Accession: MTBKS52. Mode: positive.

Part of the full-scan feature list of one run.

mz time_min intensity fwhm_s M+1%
141.963 0.60 1.1e2 5 15
182.967 0.70 2.6e2 4 -
200.977 0.70 2.0e2 4 -
213.919 0.70 1.6e2 4 -
225.993 0.70 1.2e2 4 -
638.888 0.70 1.1e2 3 -
224.996 0.70 1.1e2 3 -
184.965 0.70 9.2e1 3 -
202.977 0.70 7.1e1 4 -
671.844 0.70 6.9e1 3 -
415.884 0.70 6.4e1 3 -
112.970 0.70 6.1e1 4 -
670.842 0.70 5.4e1 3 -
410.926 0.70 5.4e1 3 -
110.003 0.71 7.3e2 3 -
223.993 0.71 3.2e2 4 -
111.012 0.71 2.3e2 4 -
254.948 0.71 1.4e2 4 -
114.990 0.71 1.2e2 5 -
128.023 0.71 1.2e2 5 -
640.887 0.71 1.2e2 4 -
641.883 0.71 9.8e1 4 -
382.934 0.71 9.6e1 3 -
151.041 0.71 9.6e1 3 -
413.886 0.71 9.4e1 3 -
384.933 0.71 8.6e1 3 -
268.952 0.71 8.4e1 3 -
639.894 0.71 8.2e1 3 -
183.969 0.71 7.5e1 3 -
201.979 0.71 6.9e1 4 -
669.840 0.71 6.1e1 3 -
672.843 0.71 5.8e1 3 -
412.922 0.71 5.3e1 3 -
112.009 0.72 2.3e2 4 6
140.966 0.72 1.8e2 4 -
214.918 0.73 5.5e1 4 -
141.964 0.74 6.3e1 4 -
426.827 0.77 1.0e2 3 -
678.713 0.77 1.0e2 2 -
780.652 0.77 9.5e1 4 -
930.600 0.77 8.3e1 2 -
594.749 0.77 7.7e1 3 -
846.635 0.77 7.2e1 3 -
764.672 0.77 6.3e1 3 -
998.566 0.77 5.6e1 4 -
530.755 0.77 5.5e1 3 -
526.762 0.78 5.1e2 3 11
274.878 0.78 4.7e2 3 -
442.800 0.78 3.8e2 3 -
190.917 0.78 1.8e2 3 -
358.841 0.78 1.7e2 2 -
778.653 0.78 1.5e2 3 -
610.728 0.78 1.5e2 3 -
444.802 0.78 1.5e2 3 -
276.878 0.78 1.4e2 3 -
1116.500 0.78 8.4e1 3 -
1016.553 0.78 6.4e1 3 -
290.849 0.79 2.7e3 3 -
206.885 0.79 1.7e3 3 -
122.925 0.79 1.0e3 4 -
542.735 0.79 9.6e2 3 -
292.851 0.79 9.2e2 4 -
458.773 0.79 7.7e2 3 -
544.734 0.79 5.1e2 4 -
460.772 0.79 3.2e2 3 -
374.813 0.79 1.8e2 3 -
694.687 0.79 1.5e2 5 -
626.700 0.79 1.3e2 3 -
546.737 0.79 1.2e2 4 -
794.621 0.79 1.1e2 2 -
948.570 0.79 1.1e2 3 -
862.613 0.79 1.1e2 2 -
1032.539 0.79 1.1e2 3 -
952.539 0.79 8.7e1 4 -
702.646 0.79 6.4e1 3 -
1106.494 0.79 6.0e1 2 -
207.896 0.79 5.8e1 3 -
1034.535 0.79 5.8e1 5 -
1202.445 0.79 5.7e1 2 -
208.890 0.80 5.2e2 3 -
124.926 0.80 2.2e2 3 -
462.777 0.80 7.9e1 3 -
212.853 0.81 3.4e2 3 -
185.037 0.82 6.7e2 2 -
222.036 0.82 1.9e2 2 -
175.123 0.82 1.8e2 2 -
105.113 0.82 8.5e1 4 -
147.079 0.83 4.8e2 4 -
174.898 0.83 1.7e2 4 -
305.143 0.83 1.4e2 3 -
258.115 0.84 1.4e2 3 -
186.023 0.85 8.9e1 3 -
148.060 0.85 6.0e2 2 -
130.050 0.85 4.7e2 4 -
104.073 0.85 1.8e2 3 -
102.057 0.85 1.3e2 3 -
215.023 0.86 6.5e1 3 -
149.068 0.86 6.0e1 3 -
219.031 0.88 1.1e2 4 -
455.120 0.90 4.0e2 3 -
381.083 0.90 2.2e2 3 -
116.072 0.92 3.4e2 2 -
263.022 0.92 2.6e2 3 -
193.075 0.92 1.3e2 2 -
161.096 0.92 7.4e1 3 -
247.051 0.92 6.8e1 4 -
490.183 0.93 2.1e2 6 20
489.198 0.93 1.1e2 5 -
503.212 0.93 6.5e1 4 -
543.136 0.94 8.6e2 3 22
325.116 0.94 8.6e2 2 -
343.128 0.94 4.3e2 3 -
335.068 0.94 3.7e2 2 -
505.181 0.94 2.5e2 2 21
523.193 0.94 1.8e2 2 -
685.249 0.94 1.7e2 3 -
163.064 0.94 1.6e2 3 -
326.124 0.94 1.4e2 3 16
487.171 0.94 1.1e2 2 -
123.058 0.94 1.1e2 2 -
867.256 0.94 1.0e2 2 -
261.043 0.94 9.0e1 5 -
706.195 0.94 8.3e1 4 -
384.089 0.94 7.6e1 4 -
1209.368 0.94 6.6e1 3 -
127.041 0.95 3.6e2 3 -
276.124 0.95 3.0e2 3 -
145.053 0.95 2.7e2 3 -
109.031 0.95 7.7e1 3 -
277.110 0.96 1.3e2 3 -
783.222 0.96 8.4e1 6 -
712.200 0.96 7.6e1 4 55
883.262 0.96 7.5e1 3 -
432.177 0.96 6.4e1 4 -
441.106 0.96 5.7e1 3 -
136.064 0.96 5.4e1 3 -
381.071 0.96 2.7e3 6 -
382.086 0.96 6.0e2 6 -
383.085 0.96 4.6e2 7 -
723.203 0.96 2.7e2 5 30
738.159 0.96 1.8e2 4 50
1065.319 0.96 1.3e2 4 -
476.165 0.96 1.1e2 7 -
541.141 0.96 8.2e1 5 42
484.117 0.96 7.0e1 3 -
558.097 0.96 5.5e1 6 -
365.109 0.97 4.4e2 6 18
576.108 0.97 8.6e1 5 -
396.041 0.98 9.4e1 7 -
739.173 0.98 9.2e1 5 -
503.219 0.99 5.3e1 5 -
118.089 1.01 8.1e1 4 -
277.975 1.10 6.8e1 6 -
118.089 1.29 1.0e2 4 14
146.096 1.30 1.0e2 2 -
484.116 1.30 9.9e1 5 -
217.134 1.30 6.2e1 2 -
364.067 1.30 5.3e1 4 -
349.078 1.31 1.5e2 3 -
161.096 1.32 5.8e1 4 -
185.011 1.33 1.1e2 4 -
150.061 1.43 1.2e2 6 -
133.035 1.43 8.2e1 3 -
169.016 1.47 2.0e2 3 -
462.984 1.47 7.5e1 2 -
227.019 1.47 5.8e1 5 -
113.025 1.47 5.8e1 4 -
242.994 1.48 1.3e2 4 -
143.037 1.48 6.5e1 4 -
125.026 1.48 5.6e1 3 -
141.020 1.48 5.5e1 3 -
337.093 1.49 2.0e2 4 14
393.990 1.50 2.1e2 3 -
139.006 1.50 1.8e2 3 -
129.021 1.50 1.7e2 3 -
438.990 1.50 1.5e2 3 -
437.977 1.50 1.4e2 3 -
130.052 1.59 1.1e2 5 -
141.963 1.62 7.1e1 31 -
141.961 1.67 6.0e1 8 -
123.046 1.67 2.8e2 8 -
165.057 1.68 2.5e2 8 -
158.967 1.78 5.6e1 16 -
330.063 1.82 6.1e1 3 -
332.138 1.84 2.0e2 3 24
113.035 1.84 6.6e1 3 -
182.082 1.88 4.5e2 3 -
165.057 1.88 3.0e2 3 12
136.079 1.88 1.8e2 3 10
484.120 1.88 1.3e2 4 -
183.090 1.88 8.2e1 2 -
147.048 1.88 6.7e1 3 -
123.046 1.88 6.1e1 4 -
307.081 1.89 4.3e2 4 22
613.167 1.89 2.6e2 3 33
307.587 1.89 1.4e2 4 64
101.025 1.89 9.5e1 4 -
289.980 1.89 5.6e1 2 -
170.050 1.92 6.2e1 4 -
132.103 1.96 2.8e2 3 -
